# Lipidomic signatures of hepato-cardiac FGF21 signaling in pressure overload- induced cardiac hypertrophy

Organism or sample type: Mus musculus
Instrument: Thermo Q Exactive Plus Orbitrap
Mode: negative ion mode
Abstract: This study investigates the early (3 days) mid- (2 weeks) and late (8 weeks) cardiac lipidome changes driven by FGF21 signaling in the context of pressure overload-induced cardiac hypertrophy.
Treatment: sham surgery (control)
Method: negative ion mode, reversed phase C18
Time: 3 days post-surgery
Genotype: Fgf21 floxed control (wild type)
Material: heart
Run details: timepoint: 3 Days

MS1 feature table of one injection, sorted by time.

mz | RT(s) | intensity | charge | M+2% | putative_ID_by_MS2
258.901 | 614 | 3.7e5 | - | - |
941.485 | 615 | 4.0e5 | 1 | 17 |
186.103 | 616 | 5.4e5 | 1 | - |
804.556 | 617 | 1.0e6 | 1 | 14 | PE 41:6, C46H80NO8P [M-H]-
864.614 | 618 | 2.0e6 | - | - | C49H87NO9P-
865.617 | 621 | 1.0e6 | 1 | 7 |
906.625 | 622 | 9.2e5 | 1 | 18 | PC 42:6, C50H88NO8P [M+HCOO]-
788.583 | 623 | 1.3e6 | 1 | 14 |
818.593 | 623 | 9.8e5 | 1 | 12 |
880.609 | 629 | 6.1e6 | 1 | 16 |
815.630 | 630 | 7.3e5 | 1 | 15 | SM 39:2;O2, C44H87N2O6P [M+HCOO]-
159.974 | 630 | 4.5e5 | - | - |
745.549 | 630 | 3.8e5 | - | - |
842.465 | 631 | 1.3e6 | 1 | - |
856.608 | 632 | 2.6e6 | 1 | 17 | PC 38:3, C46H86NO8P [M+HCOO]-
764.583 | 632 | 1.1e6 | 1 | - |
742.541 | 632 | 1.9e7 | 1 | 10 |
159.974 | 633 | 5.1e5 | - | - |
838.597 | 634 | 4.2e5 | 1 | - |
750.545 | 636 | 1.9e6 | - | - |
877.477 | 636 | 7.7e5 | - | - |
768.558 | 636 | 6.4e5 | 1 | 17 |
596.526 | 636 | 1.6e6 | 1 | - |
872.476 | 636 | 7.7e5 | 1 | - |
751.548 | 638 | 9.6e5 | 1 | - |
774.545 | 638 | 2.1e8 | 1 | 13 |
874.470 | 638 | 1.6e7 | 1 | 19 |
780.554 | 641 | 8.0e5 | 1 | 13 |
922.476 | 641 | 3.9e5 | - | - |
800.561 | 642 | 5.5e6 | 1 | 14 | C47H80NO7P [M-H]-
900.487 | 643 | 4.8e5 | 1 | 28 |
581.527 | 645 | 3.5e5 | 1 | - |
904.482 | 645 | 3.9e5 | 1 | - |
923.475 | 646 | 8.3e5 | 1 | 17 |
804.556 | 647 | 6.3e6 | 1 | 14 | PE 41:6, C46H80NO8P [M-H]-
868.609 | 652 | 8.4e5 | 1 | - | PC 39:4, C47H86NO8P [M+HCOO]-
258.901 | 654 | 7.1e5 | - | - |
790.598 | 655 | 1.0e6 | 1 | - |
212.910 | 658 | 3.3e5 | - | - |
198.864 | 660 | 3.6e5 | - | - |
674.514 | 661 | 3.8e5 | - | - |
200.858 | 662 | 3.0e6 | - | - |
258.901 | 662 | 1.1e6 | - | - |
201.858 | 662 | 6.9e5 | 1 | - |
215.845 | 665 | 4.2e5 | - | - |
199.850 | 665 | 3.6e5 | - | - |
752.562 | 666 | 3.8e5 | 1 | 13 |
776.562 | 668 | 8.1e6 | 1 | 13 | C45H80NO7P [M-H]-
840.614 | 671 | 4.4e5 | 1 | 17 | C46H86NO7P [M+HCOO]-
941.485 | 676 | 6.7e5 | 1 | - |
792.557 | 677 | 1.9e7 | 1 | 13 | PE 40:5, C45H80NO8P [M-H]-
700.530 | 677 | 2.3e6 | - | - | C39H76NO7P [M-H]-
892.482 | 677 | 4.2e5 | 1 | 22 |
701.533 | 679 | 9.5e5 | - | - |
768.556 | 681 | 2.6e6 | 1 | 11 | PE 38:3, C43H80NO8P [M-H]-
258.901 | 681 | 8.4e5 | - | - |
844.608 | 682 | 4.2e5 | 1 | - |
750.546 | 688 | 2.4e7 | 1 | 11 | C43H78NO7P [M-H]-
882.624 | 689 | 1.9e6 | 1 | 15 |
900.477 | 689 | 5.4e5 | 1 | 7 |
850.471 | 690 | 1.6e6 | 1 | 18 |
899.475 | 690 | 9.5e5 | - | - |
803.630 | 694 | 2.2e7 | 1 | 13 | SM 38:1;O2, C43H87N2O6P [M+HCOO]-
906.624 | 694 | 1.1e6 | 1 | - | PC 42:6, C50H88NO8P [M+HCOO]-
829.645 | 695 | 5.1e5 | - | - | SM 40:2;O2, C45H89N2O6P [M+HCOO]-
159.974 | 695 | 5.7e5 | 1 | - |
876.486 | 697 | 9.8e5 | 1 | 20 |
925.490 | 697 | 6.3e5 | 1 | - |
776.561 | 697 | 1.4e7 | 1 | 13 | C45H80NO7P [M-H]-
780.556 | 697 | 1.5e6 | 1 | 12 |
788.561 | 699 | 3.4e5 | - | - |
779.570 | 699 | 3.3e5 | - | - |
816.613 | 703 | 7.5e5 | 1 | 15 | C44H86NO7P [M+HCOO]-
806.593 | 708 | 9.2e6 | 1 | 12 |
200.858 | 708 | 7.0e5 | - | - |
342.856 | 712 | 4.1e5 | - | - |
855.661 | 722 | 2.8e6 | 1 | 14 | SM 42:3;O2, C47H91N2O6P [M+HCOO]-
726.546 | 722 | 9.8e6 | 1 | 11 | C41H78NO7P [M-H]-
752.561 | 722 | 1.5e6 | 1 | 12 |
875.474 | 722 | 5.3e5 | 1 | 13 |
835.618 | 723 | 4.6e5 | - | - |
832.609 | 727 | 1.7e7 | 1 | 13 |
829.646 | 727 | 5.1e6 | 1 | 14 | SM 40:2;O2, C45H89N2O6P [M+HCOO]-
778.577 | 732 | 1.6e6 | 1 | 12 | C45H82NO7P [M-H]-
788.561 | 732 | 1.4e6 | 1 | 13 | C46H80NO7P [M-H]-
678.530 | 736 | 3.5e5 | - | - |
724.520 | 737 | 1.5e6 | 1 | 11 |
627.533 | 737 | 5.4e5 | 1 | 9 |
610.542 | 738 | 5.2e6 | 1 | 8 | C37H72NO5-
794.572 | 738 | 2.7e6 | 1 | 13 | PE 40:4, C45H82NO8P [M-H]-
818.572 | 743 | 2.3e6 | 1 | 14 | PE 42:6, C47H82NO8P [M-H]-
258.901 | 749 | 8.6e5 | - | - |
258.901 | 751 | 9.2e5 | - | - |
212.910 | 752 | 3.5e5 | - | - |
728.562 | 756 | 1.5e6 | - | - |
729.565 | 757 | 6.6e5 | - | - |
718.541 | 759 | 1.9e6 | 1 | - | PE 34:0, C39H78NO8P [M-H]-
858.625 | 760 | 2.2e6 | 1 | 14 | PC 38:2, C46H88NO8P [M+HCOO]-
215.845 | 761 | 3.7e5 | - | - |
776.562 | 765 | 1.7e6 | 1 | 13 | C45H80NO7P [M-H]-
